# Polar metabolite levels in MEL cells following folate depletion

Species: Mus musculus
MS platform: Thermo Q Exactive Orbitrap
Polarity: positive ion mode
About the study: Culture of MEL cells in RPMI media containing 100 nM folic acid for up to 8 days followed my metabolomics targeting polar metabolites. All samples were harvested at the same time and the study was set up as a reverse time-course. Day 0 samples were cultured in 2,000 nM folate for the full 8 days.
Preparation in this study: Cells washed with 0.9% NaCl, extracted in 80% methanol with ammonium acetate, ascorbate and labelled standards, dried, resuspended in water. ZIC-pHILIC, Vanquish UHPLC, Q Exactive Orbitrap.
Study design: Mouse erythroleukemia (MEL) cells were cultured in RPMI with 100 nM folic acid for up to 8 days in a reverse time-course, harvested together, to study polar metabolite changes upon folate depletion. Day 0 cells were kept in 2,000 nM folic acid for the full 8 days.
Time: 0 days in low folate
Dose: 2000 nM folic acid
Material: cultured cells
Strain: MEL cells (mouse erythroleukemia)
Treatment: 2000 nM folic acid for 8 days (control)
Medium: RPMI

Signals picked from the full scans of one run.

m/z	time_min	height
209.077	9.12	5.3e5
119.089	9.12	3.6e5
339.344	9.12	2.3e5
258.063	9.12	2.2e5
200.164	9.12	2.1e5
436.342	9.12	2.1e5
226.180	9.12	2.0e5
353.120	9.12	1.7e5
427.389	9.12	1.7e5
469.070	9.12	1.7e5
309.129	9.12	1.4e5
582.272	9.12	1.3e5
399.186	9.12	1.1e5
297.092	9.12	9.7e4
277.199	9.12	9.7e4
400.254	9.12	9.3e4
340.153	9.12	9.3e4
423.731	9.12	7.0e4
352.320	9.12	6.7e4
398.109	9.13	8.4e4
350.121	9.13	8.0e4
232.042	9.15	4.1e5
203.053	9.15	4.0e5
214.032	9.15	4.0e5
377.202	9.15	3.9e5
202.180	9.15	3.6e5
190.107	9.15	3.6e5
206.048	9.15	3.4e5
172.133	9.15	3.0e5
279.159	9.15	2.9e5
302.070	9.15	2.4e5
159.149	9.15	2.3e5
195.123	9.15	2.2e5
426.047	9.15	2.2e5
73.788	9.15	2.0e5
146.045	9.15	1.8e5
139.018	9.15	1.6e5
175.043	9.15	1.4e5
144.066	9.15	1.3e5
229.199	9.15	1.2e5
162.076	9.15	1.1e5
333.086	9.15	9.5e4
335.094	9.15	9.4e4
323.108	9.15	9.0e4
392.033	9.15	8.0e4
289.247	9.15	7.6e4
263.146	9.15	7.5e4
342.072	9.15	7.5e4
346.124	9.15	6.9e4
526.431	9.15	6.5e4
358.233	9.15	6.2e4
304.114	9.15	6.1e4
376.128	9.17	4.6e5
320.090	9.17	4.5e5
328.186	9.17	7.8e4
472.241	9.17	6.5e4
370.052	9.19	5.2e5
276.195	9.19	4.4e5
383.399	9.19	4.3e5
170.058	9.19	4.1e5
88.076	9.19	3.7e5
225.071	9.19	3.6e5
284.196	9.19	3.4e5
172.116	9.19	3.0e5
235.634	9.19	2.8e5
378.150	9.19	2.5e5
208.045	9.19	2.3e5
339.264	9.19	1.4e5
90.091	9.19	1.0e5
307.026	9.19	9.2e4
471.105	9.19	8.1e4
417.039	9.19	6.7e4
344.227	9.19	6.2e4
460.269	9.19	6.0e4
361.134	9.19	5.7e4
470.260	9.21	1.1e5
382.127	9.21	6.2e4
188.176	9.23	6.1e5
130.159	9.23	3.7e5
694.125	9.23	3.6e5
128.107	9.23	3.4e5
428.036	9.23	2.8e5
158.154	9.23	2.5e5
190.034	9.23	2.4e5
273.253	9.23	2.2e5
327.008	9.23	2.2e5
708.078	9.23	2.0e5
180.086	9.23	1.4e5
284.079	9.23	1.2e5
123.040	9.23	1.2e5
387.152	9.23	1.1e5
348.574	9.23	1.0e5
409.183	9.23	9.0e4
279.093	9.23	8.4e4
428.275	9.23	8.3e4
282.221	9.23	7.1e4
471.263	9.23	7.0e4
313.175	9.23	7.0e4
488.358	9.23	6.9e4
335.063	9.23	6.4e4
473.198	9.23	6.0e4
542.068	9.27	8.0e5
136.062	9.27	6.6e5
374.130	9.27	3.9e5
97.991	9.27	3.3e5
194.117	9.27	3.3e5
154.044	9.27	2.9e5
189.123	9.27	2.4e5
358.163	9.27	2.2e5
768.089	9.27	2.2e5
560.078	9.27	2.2e5
226.050	9.27	2.1e5
296.043	9.27	2.0e5
524.057	9.27	1.7e5
265.139	9.27	1.7e5
465.106	9.27	1.6e5
384.548	9.27	1.5e5
446.075	9.27	1.4e5
344.206	9.27	7.4e4
358.201	9.27	7.3e4
394.352	9.27	6.6e4
258.135	9.27	6.5e4
314.054	9.27	6.5e4
290.268	9.27	6.4e4
254.175	9.27	6.2e4
364.117	9.27	6.1e4
295.059	9.27	5.8e4
280.162	9.27	5.7e4
331.092	9.29	1.0e5
664.173	9.31	3.2e5
73.901	9.31	2.9e5
664.161	9.31	2.9e5
330.139	9.31	2.0e5
152.032	9.31	1.9e5
191.040	9.31	1.8e5
348.140	9.31	1.8e5
247.092	9.31	1.6e5
315.127	9.31	1.1e5
415.042	9.31	1.1e5
304.161	9.31	1.0e5
336.140	9.31	9.4e4
309.048	9.31	9.2e4
331.002	9.31	8.0e4
444.308	9.31	7.9e4
332.330	9.31	7.4e4
382.115	9.31	7.2e4
256.154	9.31	7.1e4
336.325	9.31	6.5e4
356.278	9.31	6.3e4
442.127	9.32	2.0e5
272.171	9.32	1.2e5
263.002	9.32	9.2e4
210.061	9.34	6.0e5
298.039	9.34	5.8e5
147.067	9.34	5.5e5
147.086	9.34	5.5e5
256.012	9.34	4.9e5
278.032	9.34	4.7e5
185.032	9.34	4.6e5
151.048	9.34	3.5e5
293.145	9.34	2.3e5
182.165	9.34	2.3e5
297.039	9.34	2.1e5
345.077	9.34	1.9e5
420.331	9.34	1.8e5
124.087	9.34	1.7e5
429.136	9.34	1.6e5
281.062	9.34	1.5e5
313.143	9.34	1.5e5
399.346	9.34	9.4e4
482.404	9.34	8.9e4
297.084	9.34	8.6e4
353.075	9.34	8.5e4
432.238	9.34	8.5e4
367.149	9.34	8.4e4
366.064	9.34	8.1e4
313.069	9.34	8.0e4
262.005	9.34	7.9e4
345.139	9.34	7.6e4
407.120	9.34	7.6e4
537.087	9.34	7.5e4
437.186	9.34	7.0e4
256.175	9.34	6.9e4
267.195	9.34	6.7e4
297.242	9.34	5.9e4
131.047	9.38	4.7e5
221.003	9.38	4.5e5
199.180	9.38	3.3e5
389.177	9.38	2.6e5
170.096	9.38	2.1e5
300.201	9.38	1.1e5
277.102	9.38	1.1e5
375.134	9.38	9.8e4
477.163	9.38	9.1e4
91.743	9.38	8.6e4
390.096	9.38	7.8e4
463.147	9.38	7.1e4
507.126	9.40	3.9e5
527.567	9.40	1.3e5
506.130	9.40	5.8e4
